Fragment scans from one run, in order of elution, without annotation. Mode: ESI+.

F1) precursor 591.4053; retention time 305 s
peakList <- data.frame(mz = c(59.062, 59.069, 195.037, 397.294, 449.001, 533.352, 574.402),
  intensity = c(6, 3, 35, 4, 4, 100, 14))

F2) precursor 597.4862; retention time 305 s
peakList <- data.frame(mz = c(59.065, 195.030, 195.042, 217.015, 217.030, 313.272, 519.353, 597.483),
  intensity = c(5, 5, 6, 3, 2, 12, 5, 100))

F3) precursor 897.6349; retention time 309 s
peakList <- data.frame(mz = c(184.074, 573.527, 625.511, 639.451, 697.517, 703.509, 801.490, 815.531, 821.590, 837.434, 837.470, 837.518, 838.554, 839.551, 839.602, 866.495, 880.590, 897.634),
  intensity = c(8, 8, 4, 5, 11, 13, 7, 5, 8, 3, 8, 11, 5, 15, 18, 6, 3, 100))

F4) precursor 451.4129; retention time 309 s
peakList <- data.frame(mz = c(59.060, 59.065, 59.073, 71.087, 85.103, 116.968, 128.153, 408.963, 433.401, 434.160, 434.337, 434.365, 434.403),
  intensity = c(4, 25, 3, 5, 11, 5, 4, 13, 52, 18, 100, 4, 4))

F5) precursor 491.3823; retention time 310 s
peakList <- data.frame(mz = c(59.063, 195.039, 379.171, 431.165, 435.218),
  intensity = c(100, 2, 3, 3, 3))

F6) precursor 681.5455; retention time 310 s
peakList <- data.frame(mz = c(59.062, 184.074, 185.080, 186.085, 498.487, 519.491, 519.503, 600.571, 622.459, 622.482, 664.534, 681.546),
  intensity = c(3, 5, 2, 2, 21, 12, 5, 4, 3, 22, 1, 100))

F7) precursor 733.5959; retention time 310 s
peakList <- data.frame(mz = c(184.074, 306.273, 592.506, 592.525, 657.533, 675.542, 698.520, 715.542, 733.588),
  intensity = c(33, 2, 2, 1, 3, 100, 1, 2, 10))

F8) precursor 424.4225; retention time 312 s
peakList <- data.frame(mz = c(59.062, 71.087, 89.060, 109.102, 113.060, 125.135, 129.089, 131.073, 133.087, 149.023, 161.131, 177.107, 239.149, 383.193, 384.199, 389.345, 407.333, 407.388),
  intensity = c(51, 4, 11, 2, 3, 4, 4, 3, 23, 15, 3, 5, 64, 2, 9, 7, 100, 29))

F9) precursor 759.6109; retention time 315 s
peakList <- data.frame(mz = c(184.073, 683.543, 701.556, 759.610),
  intensity = c(31, 2, 100, 12))

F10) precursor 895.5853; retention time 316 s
peakList <- data.frame(mz = c(184.073, 701.556, 895.582),
  intensity = c(19, 100, 18))

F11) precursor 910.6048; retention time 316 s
peakList <- data.frame(mz = c(184.073, 852.552, 910.600),
  intensity = c(10, 100, 17))

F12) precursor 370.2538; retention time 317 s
peakList <- data.frame(mz = c(55.057, 86.098, 104.109, 118.920, 136.931, 162.950, 180.959, 184.076, 222.025, 240.040, 252.149, 262.254, 264.273, 266.146, 294.217, 352.246, 361.252, 370.259),
  intensity = c(1, 4, 3, 5, 6, 33, 8, 3, 3, 6, 3, 19, 1, 1, 1, 3, 37, 100))

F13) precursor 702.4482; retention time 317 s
peakList <- data.frame(mz = c(86.098, 125.000, 184.074, 185.077, 684.551, 700.308),
  intensity = c(2, 5, 100, 20, 4, 2))

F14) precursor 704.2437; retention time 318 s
peakList <- data.frame(mz = c(86.099, 125.000, 184.074, 185.077, 186.078, 685.549),
  intensity = c(3, 5, 100, 32, 14, 4))

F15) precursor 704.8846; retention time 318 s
peakList <- data.frame(mz = c(86.098, 125.001, 184.074, 185.077, 186.078, 187.080, 686.548, 686.573, 701.555, 702.312),
  intensity = c(2, 3, 100, 46, 36, 5, 3, 1, 1, 3))

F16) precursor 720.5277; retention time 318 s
peakList <- data.frame(mz = c(104.113, 184.073, 186.075, 262.248, 280.262, 346.010, 461.816, 500.478, 518.490, 605.548, 636.400, 650.437, 654.411, 661.454, 680.438, 690.996, 718.208, 720.530),
  intensity = c(1, 4, 1, 1, 2, 1, 1, 8, 11, 1, 1, 1, 1, 1, 4, 9, 2, 100))

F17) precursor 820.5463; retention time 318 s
peakList <- data.frame(mz = c(184.072, 337.272, 385.268, 540.469, 635.505, 647.503, 702.588, 723.514, 762.534, 803.515, 803.553, 817.976, 820.549),
  intensity = c(11, 1, 2, 1, 3, 39, 1, 1, 8, 3, 1, 2, 100))

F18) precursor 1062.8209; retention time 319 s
peakList <- data.frame(mz = c(184.073, 540.467, 540.488, 664.465, 701.557, 702.556, 723.542, 868.578, 1062.823),
  intensity = c(14, 1, 1, 15, 100, 1, 75, 1, 26))

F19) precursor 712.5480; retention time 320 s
peakList <- data.frame(mz = c(184.073, 281.048, 500.481, 503.109, 518.493, 523.469, 540.473, 597.496, 664.466, 677.211, 683.003, 683.545, 695.221, 701.555, 712.540),
  intensity = c(36, 2, 2, 2, 2, 3, 28, 1, 39, 6, 2, 2, 2, 100, 27))

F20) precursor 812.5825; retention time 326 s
peakList <- data.frame(mz = c(184.074, 313.274, 385.274, 599.505, 600.509, 623.502, 625.515, 626.517, 627.525, 669.485, 670.491, 671.491, 754.537, 795.521),
  intensity = c(7, 2, 1, 2, 3, 100, 2, 2, 5, 2, 4, 32, 40, 18))

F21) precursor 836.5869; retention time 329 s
peakList <- data.frame(mz = c(184.073, 649.514, 650.521, 651.524, 778.537),
  intensity = c(12, 2, 4, 19, 100))

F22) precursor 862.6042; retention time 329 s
peakList <- data.frame(mz = c(184.074, 804.552, 862.604),
  intensity = c(12, 100, 16))

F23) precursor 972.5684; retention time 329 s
peakList <- data.frame(mz = c(184.073, 649.525, 778.536, 780.555, 804.548, 804.569, 955.607, 972.560),
  intensity = c(11, 2, 100, 2, 3, 2, 2, 28))

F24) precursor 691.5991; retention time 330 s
peakList <- data.frame(mz = c(86.097, 125.000, 184.074, 185.077, 186.078, 673.551, 689.351),
  intensity = c(1, 2, 100, 33, 14, 4, 1))

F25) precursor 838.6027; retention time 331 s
peakList <- data.frame(mz = c(184.074, 625.526, 626.514, 649.512, 780.553, 804.559),
  intensity = c(14, 2, 2, 3, 100, 1))

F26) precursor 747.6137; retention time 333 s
peakList <- data.frame(mz = c(184.073, 575.502, 689.555, 747.607),
  intensity = c(25, 14, 100, 13))

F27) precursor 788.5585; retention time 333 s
peakList <- data.frame(mz = c(184.074, 313.274, 599.503, 602.517, 603.524, 645.486, 646.489, 647.493, 730.537, 771.519, 788.556),
  intensity = c(26, 3, 34, 1, 3, 2, 3, 21, 100, 4, 93))

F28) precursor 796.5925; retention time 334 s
peakList <- data.frame(mz = c(184.074, 313.276, 327.286, 385.275, 526.293, 597.480, 599.502, 601.520, 611.500, 623.508, 624.505, 711.546, 714.499, 736.554, 737.465, 738.542, 764.521, 779.530),
  intensity = c(39, 2, 2, 48, 64, 2, 2, 10, 18, 32, 2, 2, 2, 5, 2, 100, 12, 4))

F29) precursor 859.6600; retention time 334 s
peakList <- data.frame(mz = c(100.115, 184.074, 185.074, 623.512, 625.509, 741.539, 799.467, 801.575, 801.599, 804.549, 805.559, 806.535, 806.566, 807.549, 825.565, 842.452, 842.552, 859.660),
  intensity = c(1, 17, 2, 6, 2, 1, 3, 2, 1, 8, 12, 2, 5, 1, 2, 2, 2, 100))

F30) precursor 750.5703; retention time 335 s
peakList <- data.frame(mz = c(184.074, 185.073, 563.502, 575.505, 576.516, 577.510, 578.505, 609.474, 692.522, 692.571, 697.564, 698.412),
  intensity = c(34, 2, 2, 4, 2, 2, 2, 5, 100, 2, 1, 2))

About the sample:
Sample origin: Mus musculus
Method: positive ion mode
Health: diabetic
Genotype: db/db diabetic
Material: Kidney
Dataset: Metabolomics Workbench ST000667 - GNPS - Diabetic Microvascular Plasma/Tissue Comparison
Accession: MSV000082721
